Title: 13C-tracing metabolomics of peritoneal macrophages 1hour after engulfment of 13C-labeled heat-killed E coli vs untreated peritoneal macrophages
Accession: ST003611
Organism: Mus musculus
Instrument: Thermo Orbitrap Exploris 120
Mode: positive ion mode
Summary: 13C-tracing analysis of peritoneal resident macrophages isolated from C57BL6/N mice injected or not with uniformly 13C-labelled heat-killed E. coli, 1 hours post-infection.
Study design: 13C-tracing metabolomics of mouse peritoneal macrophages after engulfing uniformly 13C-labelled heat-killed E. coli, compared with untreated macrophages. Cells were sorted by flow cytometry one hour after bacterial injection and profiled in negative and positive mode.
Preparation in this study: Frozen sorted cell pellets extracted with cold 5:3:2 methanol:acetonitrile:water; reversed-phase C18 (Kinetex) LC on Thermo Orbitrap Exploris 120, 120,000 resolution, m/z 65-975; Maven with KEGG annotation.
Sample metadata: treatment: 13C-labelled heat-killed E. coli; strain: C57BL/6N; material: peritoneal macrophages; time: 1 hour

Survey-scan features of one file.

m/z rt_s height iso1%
422.256 129 9.8e5 50
821.524 129 8.4e5 43
751.547 129 6.5e5 -
795.610 129 4.7e5 -
250.119 129 2.8e5 -
459.329 129 1.6e5 -
452.373 129 1.6e5 -
454.374 129 1.4e5 -
498.400 129 1.2e5 -
397.765 129 1.3e6 38
400.243 129 8.1e5 38
675.544 129 5.5e5 45
792.591 129 4.3e5 55
395.288 129 4.0e5 40
812.618 129 4.0e5 48
378.230 129 3.8e5 46
415.254 129 2.9e5 -
459.280 129 1.6e5 -
410.348 129 1.6e5 -
375.752 129 1.4e5 -
371.277 129 1.4e5 -
776.639 129 1.2e5 -
85.839 129 1.2e5 -
650.440 129 1.2e5 -
822.601 129 9.7e4 -
78.281 129 9.5e4 -
727.570 129 7.2e4 -
371.227 130 4.7e5 18
834.602 130 4.7e5 -
769.594 130 4.2e5 -
80.947 130 2.2e5 -
415.303 130 1.7e5 -
81.497 130 1.4e5 -
748.582 130 1.2e5 -
165.114 130 1.1e5 -
838.625 130 9.4e4 -
700.490 130 8.6e4 -
711.490 130 8.1e4 -
503.356 130 6.9e4 -
750.544 130 1.3e6 -
